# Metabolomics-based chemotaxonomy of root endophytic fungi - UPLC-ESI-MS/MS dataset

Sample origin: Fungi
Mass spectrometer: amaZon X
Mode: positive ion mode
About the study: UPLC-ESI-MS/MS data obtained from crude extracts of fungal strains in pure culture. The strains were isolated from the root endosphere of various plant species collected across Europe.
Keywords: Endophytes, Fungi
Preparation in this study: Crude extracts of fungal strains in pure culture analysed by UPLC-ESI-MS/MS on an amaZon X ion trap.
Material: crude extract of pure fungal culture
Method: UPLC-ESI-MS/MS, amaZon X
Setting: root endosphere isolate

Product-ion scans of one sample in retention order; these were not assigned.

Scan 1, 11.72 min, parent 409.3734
391.2270: 296 / 335.0921: 207 / 334.1252: 307 / 321.1574: 360 / 309.1887: 495 / 295.1577: 168 / 268.1443: 186 / 267.1042: 999 / 265.1296: 176 / 213.0803: 284

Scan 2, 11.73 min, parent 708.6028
672.3356: 78 / 661.3170: 113 / 660.3217: 492 / 659.3398: 999 / 658.9271: 93 / 642.2770: 114 / 624.2607: 54 / 606.4177: 53 / 542.3264: 51 / 391.1787: 95

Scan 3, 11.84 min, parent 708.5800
690.3054: 329 / 689.4479: 283 / 689.2141: 436 / 688.2889: 710 / 670.3477: 483 / 663.4509: 342 / 660.3369: 612 / 659.3285: 999 / 332.0722: 434 / 330.1671: 301

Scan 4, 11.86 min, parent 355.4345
337.1807: 784 / 336.1544: 399 / 281.1815: 194 / 268.9166: 148 / 263.2181: 999 / 245.1432: 502 / 174.9827: 104 / 174.0803: 635 / 161.1527: 105 / 157.0337: 124

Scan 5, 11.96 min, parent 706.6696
676.3509: 671 / 675.3071: 994 / 659.3820: 343 / 658.3777: 662 / 640.3060: 252 / 532.1996: 207 / 394.2907: 252 / 393.2647: 999 / 375.2379: 306 / 296.0654: 460

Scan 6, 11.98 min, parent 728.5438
699.3724: 25 / 698.3376: 51 / 320.0783: 111 / 319.0764: 144 / 318.0621: 999 / 287.0658: 24

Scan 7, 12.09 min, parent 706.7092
689.2555: 223 / 688.3051: 592 / 676.2266: 175 / 675.3018: 568 / 659.3330: 196 / 658.3290: 370 / 394.2556: 172 / 393.2630: 999 / 375.3320: 333 / 296.0957: 376

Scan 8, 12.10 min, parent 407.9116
389.1846: 227 / 319.1706: 258 / 309.1674: 270 / 307.1689: 266 / 303.1598: 199 / 267.1144: 999 / 265.1477: 307 / 213.0868: 298 / 211.1450: 213 / 173.0176: 327

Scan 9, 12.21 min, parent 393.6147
377.2789: 664 / 375.2585: 999 / 374.2479: 280 / 311.2012: 492 / 307.1883: 246 / 269.1305: 350 / 267.1519: 496 / 253.1444: 919 / 251.1054: 298 / 249.1077: 336

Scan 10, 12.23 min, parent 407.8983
391.2295: 416 / 389.2173: 271 / 307.1781: 234 / 269.1069: 250 / 268.1270: 238 / 267.1243: 999 / 265.1044: 258 / 211.0671: 249 / 199.1256: 226 / 173.0801: 340

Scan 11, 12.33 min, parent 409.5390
391.2633: 191 / 285.1041: 79 / 270.1518: 191 / 269.1453: 999 / 267.1068: 85 / 251.1571: 126 / 245.0747: 66 / 212.1563: 119 / 211.1299: 758 / 199.1198: 77

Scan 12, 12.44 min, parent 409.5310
391.2417: 258 / 285.1788: 124 / 270.1589: 239 / 269.1339: 999 / 267.1140: 114 / 251.0910: 146 / 212.1346: 155 / 211.1163: 586 / 199.1226: 110 / 175.1071: 84

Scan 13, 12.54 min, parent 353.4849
336.0599: 288 / 335.0840: 659 / 334.0740: 999 / 323.3344: 564 / 318.0530: 666 / 295.2311: 494 / 291.0229: 926 / 284.8972: 417 / 238.8975: 286 / 186.0220: 382

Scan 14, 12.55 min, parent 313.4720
295.0815: 191 / 257.2428: 365 / 255.9920: 136 / 239.0794: 178 / 238.7805: 129 / 221.2291: 178 / 136.9871: 237 / 123.1501: 999 / 109.0620: 389 / 100.9740: 324

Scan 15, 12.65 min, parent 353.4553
336.1508: 76 / 335.1681: 205 / 334.1174: 999 / 331.8271: 57 / 321.9904: 82 / 320.0773: 74 / 316.0408: 62 / 310.3692: 63 / 278.1032: 69 / 212.0136: 81

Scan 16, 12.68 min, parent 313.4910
295.1048: 312 / 294.2361: 528 / 267.1947: 398 / 255.9464: 999 / 252.0194: 836 / 212.0336: 489 / 199.9471: 573 / 156.0697: 314 / 145.1308: 343 / 123.1174: 316

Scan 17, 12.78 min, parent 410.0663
393.2549: 807 / 391.2441: 304 / 383.2519: 290 / 375.2690: 195 / 365.2369: 209 / 283.1901: 159 / 281.1839: 155 / 269.1556: 999 / 267.1608: 280 / 211.1287: 487

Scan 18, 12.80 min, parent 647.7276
592.3257: 158 / 591.2783: 470 / 442.2478: 281 / 441.2259: 999 / 386.2258: 78 / 385.1983: 336 / 347.1212: 150 / 329.1497: 90 / 291.1313: 120 / 234.9892: 103

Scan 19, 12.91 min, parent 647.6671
592.2686: 229 / 591.3262: 506 / 442.2443: 255 / 441.2373: 999 / 386.1844: 134 / 385.1891: 387 / 347.1102: 197 / 329.1155: 157 / 291.1595: 90 / 234.9972: 118

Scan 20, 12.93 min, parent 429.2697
412.2394: 120 / 411.2720: 729 / 410.2470: 414 / 409.2545: 999 / 393.2615: 306 / 383.3224: 196 / 328.1917: 144 / 327.1802: 344 / 311.2756: 124 / 283.1676: 130

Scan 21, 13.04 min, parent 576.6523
560.2192: 71 / 559.3269: 251 / 558.2643: 999 / 541.2217: 53 / 540.2781: 122 / 530.2892: 104 / 529.2676: 202 / 527.2864: 93 / 526.2904: 101 / 511.3558: 55

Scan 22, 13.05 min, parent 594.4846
577.2919: 286 / 576.2561: 976 / 559.2366: 252 / 558.2295: 999 / 530.2472: 81 / 529.2070: 143 / 527.2762: 114 / 526.4088: 100 / 511.2556: 120 / 296.0209: 545

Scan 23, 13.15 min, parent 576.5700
560.3646: 123 / 559.3210: 204 / 558.2924: 999 / 557.8184: 89 / 557.3223: 367 / 541.3018: 94 / 540.2437: 153 / 529.2216: 271 / 526.2467: 122 / 508.2081: 149

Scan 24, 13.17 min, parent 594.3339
577.2892: 482 / 576.2465: 999 / 575.2566: 160 / 559.2289: 216 / 558.2571: 684 / 544.2702: 224 / 529.2819: 116 / 314.1503: 115 / 297.0747: 121 / 296.0826: 312

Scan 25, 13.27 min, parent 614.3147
596.2274: 50 / 595.2932: 148 / 586.2168: 167 / 550.4557: 23 / 337.1025: 121 / 336.0900: 999

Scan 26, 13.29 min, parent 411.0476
394.2507: 321 / 393.2628: 999 / 392.3222: 320 / 391.2338: 132 / 351.2965: 79 / 350.2308: 175 / 269.1766: 112 / 267.1078: 128 / 211.0374: 107 / 191.0243: 134

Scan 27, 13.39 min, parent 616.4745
598.2220: 400 / 587.3209: 295 / 580.2848: 794 / 441.2661: 268 / 392.2093: 249 / 308.0224: 260 / 301.1469: 327 / 291.9447: 466 / 246.0219: 268 / 207.9542: 999

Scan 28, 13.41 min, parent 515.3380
497.1332: 136 / 468.1303: 184 / 467.1779: 812 / 435.2770: 268 / 396.2907: 168 / 395.2578: 999 / 284.2815: 189 / 283.2560: 178 / 271.0414: 185 / 257.2812: 211

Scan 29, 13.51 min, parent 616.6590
599.3361: 554 / 598.2436: 342 / 597.3286: 579 / 580.1687: 233 / 572.3003: 250 / 571.2567: 355 / 415.1652: 250 / 337.1464: 312 / 336.0066: 630 / 320.0760: 999

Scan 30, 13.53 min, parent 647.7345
592.2690: 199 / 591.3091: 498 / 535.2513: 89 / 442.2593: 229 / 441.2422: 999 / 385.1973: 318 / 347.1190: 179 / 329.1210: 207 / 291.0811: 130 / 234.9968: 136

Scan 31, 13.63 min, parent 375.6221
305.1443: 145 / 277.1592: 202 / 252.0724: 126 / 251.1129: 785 / 250.1198: 304 / 249.1228: 999 / 235.0629: 131 / 223.1293: 168 / 209.1236: 132 / 157.0885: 106

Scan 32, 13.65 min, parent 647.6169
592.2751: 162 / 591.2681: 409 / 479.1997: 76 / 442.2848: 247 / 441.2476: 999 / 385.1800: 392 / 347.1222: 145 / 329.0768: 159 / 291.0569: 109 / 235.0246: 84

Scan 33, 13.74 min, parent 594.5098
577.2494: 125 / 576.2712: 469 / 559.2686: 108 / 558.2792: 543 / 540.2703: 126 / 314.0922: 273 / 298.1016: 194 / 297.1041: 224 / 296.0886: 999 / 280.1388: 66

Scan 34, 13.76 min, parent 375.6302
293.1426: 470 / 291.2424: 174 / 277.2167: 215 / 251.1196: 866 / 250.0462: 252 / 249.1124: 999 / 223.0694: 182 / 211.0726: 234 / 171.0618: 218 / 157.0370: 213

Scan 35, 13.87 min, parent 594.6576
577.2643: 120 / 576.2830: 340 / 559.2720: 199 / 558.2578: 722 / 541.2581: 100 / 540.2927: 168 / 314.0890: 247 / 298.1319: 152 / 297.1177: 127 / 296.1192: 999

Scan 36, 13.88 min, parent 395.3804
378.2575: 227 / 377.2431: 871 / 325.2056: 204 / 312.1913: 182 / 311.1711: 999 / 307.2083: 140 / 293.1775: 381 / 269.1779: 339 / 251.1610: 264 / 241.1777: 102

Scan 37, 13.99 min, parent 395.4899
378.2237: 219 / 377.2706: 844 / 325.1960: 196 / 312.2542: 167 / 311.1666: 999 / 307.1343: 147 / 293.1653: 452 / 271.1921: 110 / 269.1807: 344 / 251.1656: 308

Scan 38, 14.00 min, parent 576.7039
560.3257: 108 / 559.2771: 290 / 558.2699: 999 / 541.3345: 105 / 540.2783: 180 / 526.2222: 147 / 452.1932: 114 / 282.1032: 129 / 266.0600: 175 / 264.0633: 138

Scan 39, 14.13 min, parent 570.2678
513.1824: 906 / 457.1349: 340 / 452.1863: 272 / 413.1317: 248 / 342.2659: 329 / 312.3021: 999 / 311.2284: 802 / 296.0271: 389 / 284.3470: 995 / 283.2881: 403

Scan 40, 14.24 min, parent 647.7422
592.4211: 155 / 591.3091: 434 / 528.3067: 200 / 527.3093: 664 / 442.2500: 296 / 441.2305: 999 / 385.1645: 326 / 347.1431: 193 / 329.0903: 169 / 291.0527: 120

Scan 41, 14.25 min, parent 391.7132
321.0950: 33 / 279.0428: 291 / 268.1689: 36 / 267.0844: 80 / 263.1466: 38 / 261.0445: 34 / 167.0108: 226 / 149.9914: 81 / 149.0036: 999 / 113.0925: 64

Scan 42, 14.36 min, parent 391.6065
376.2508: 75 / 307.1684: 82 / 279.0783: 282 / 267.1723: 106 / 249.0737: 94 / 177.1151: 84 / 166.9889: 234 / 149.9388: 80 / 148.9851: 999 / 113.1096: 70

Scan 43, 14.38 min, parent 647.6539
601.4510: 205 / 591.3210: 609 / 527.2582: 179 / 442.1923: 367 / 441.2010: 999 / 386.1789: 217 / 385.1574: 430 / 335.0953: 201 / 329.0481: 164 / 291.0209: 202

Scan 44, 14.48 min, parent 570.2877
315.1755: 29 / 314.0596: 149 / 297.0876: 106 / 296.0887: 999 / 184.0538: 36

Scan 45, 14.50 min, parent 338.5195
322.3320: 119 / 322.1155: 185 / 321.2909: 999 / 304.1893: 272 / 303.2624: 922 / 163.1085: 137 / 139.0896: 96 / 135.1643: 148 / 128.1303: 95 / 111.1505: 172

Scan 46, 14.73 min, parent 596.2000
579.2443: 82 / 578.2682: 112 / 577.4446: 33 / 561.2675: 93 / 560.3197: 176 / 478.2090: 42 / 314.1166: 65 / 297.0845: 129 / 296.0927: 999 / 184.0141: 60

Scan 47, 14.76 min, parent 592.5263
577.4202: 63 / 576.3755: 93 / 575.3219: 146 / 574.3567: 120 / 573.2621: 77 / 547.2062: 213 / 447.1662: 622 / 391.1275: 116 / 337.0513: 181 / 336.0535: 999

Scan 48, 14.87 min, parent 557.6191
540.3467: 465 / 531.2719: 490 / 528.2096: 597 / 527.3637: 468 / 524.3315: 490 / 431.1824: 999 / 371.1676: 875 / 302.0367: 514 / 272.1573: 840 / 229.9720: 883

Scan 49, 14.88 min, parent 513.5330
511.4701: 219 / 511.2729: 246 / 496.4261: 679 / 495.1242: 585 / 494.3130: 301 / 493.2604: 226 / 341.1466: 215 / 327.1343: 999 / 283.1858: 460 / 256.2252: 452

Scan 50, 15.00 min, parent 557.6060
541.2073: 413 / 540.3782: 553 / 539.1783: 449 / 538.2756: 652 / 533.3036: 581 / 513.0792: 378 / 511.5513: 414 / 431.1285: 456 / 372.1878: 453 / 371.1153: 999

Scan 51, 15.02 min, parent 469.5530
451.1360: 201 / 433.2323: 148 / 414.0978: 139 / 413.1359: 999 / 369.1450: 258 / 357.1067: 491 / 339.1823: 199 / 328.1390: 168 / 313.1326: 274 / 283.0969: 323

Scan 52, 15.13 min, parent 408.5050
390.2796: 271 / 380.2516: 294 / 367.2622: 223 / 366.2710: 759 / 364.2666: 273 / 351.2670: 179 / 350.2524: 999 / 268.1669: 305 / 240.1660: 195 / 226.1305: 267

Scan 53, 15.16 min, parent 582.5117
564.4789: 579 / 564.2566: 818 / 563.5566: 824 / 563.2731: 954 / 552.3160: 999 / 523.3629: 626 / 469.1892: 577 / 371.1038: 520 / 325.3048: 990 / 272.1655: 543

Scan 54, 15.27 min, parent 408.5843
391.2389: 607 / 390.2572: 438 / 380.2368: 454 / 367.2967: 238 / 366.2758: 999 / 364.2715: 295 / 351.2847: 275 / 350.2252: 932 / 268.1627: 297 / 226.1279: 445

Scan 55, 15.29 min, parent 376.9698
307.1310: 245 / 293.1639: 641 / 252.1209: 184 / 251.1305: 999 / 250.1264: 391 / 249.0985: 599 / 223.1755: 198 / 209.1569: 196 / 157.0383: 205 / 110.1153: 191

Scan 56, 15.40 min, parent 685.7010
676.3119: 536 / 675.3893: 999 / 668.2975: 354 / 644.2623: 317 / 626.3600: 302 / 616.6085: 499 / 616.2407: 253 / 608.3848: 263 / 515.2357: 970 / 489.3346: 240

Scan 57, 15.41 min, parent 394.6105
324.2079: 74 / 323.2120: 360 / 322.2141: 237 / 308.2251: 34 / 282.1905: 84 / 252.2186: 29 / 135.1100: 90 / 134.1010: 999

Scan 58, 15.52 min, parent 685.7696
676.3341: 116 / 652.4285: 456 / 569.3346: 219 / 536.2089: 89 / 515.4224: 358 / 515.2061: 999 / 465.1469: 402 / 399.1159: 320 / 304.1451: 106 / 195.0219: 81

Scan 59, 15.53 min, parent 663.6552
609.3297: 37 / 608.3011: 269 / 607.2742: 999 / 553.2172: 56 / 552.2572: 339 / 551.8618: 40 / 551.2615: 875 / 497.1491: 39 / 496.1739: 225 / 495.2052: 268

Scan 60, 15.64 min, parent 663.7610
609.2799: 48 / 608.2554: 351 / 607.2734: 999 / 553.2039: 52 / 552.2598: 337 / 551.2563: 864 / 497.2164: 49 / 496.2049: 146 / 495.2408: 263
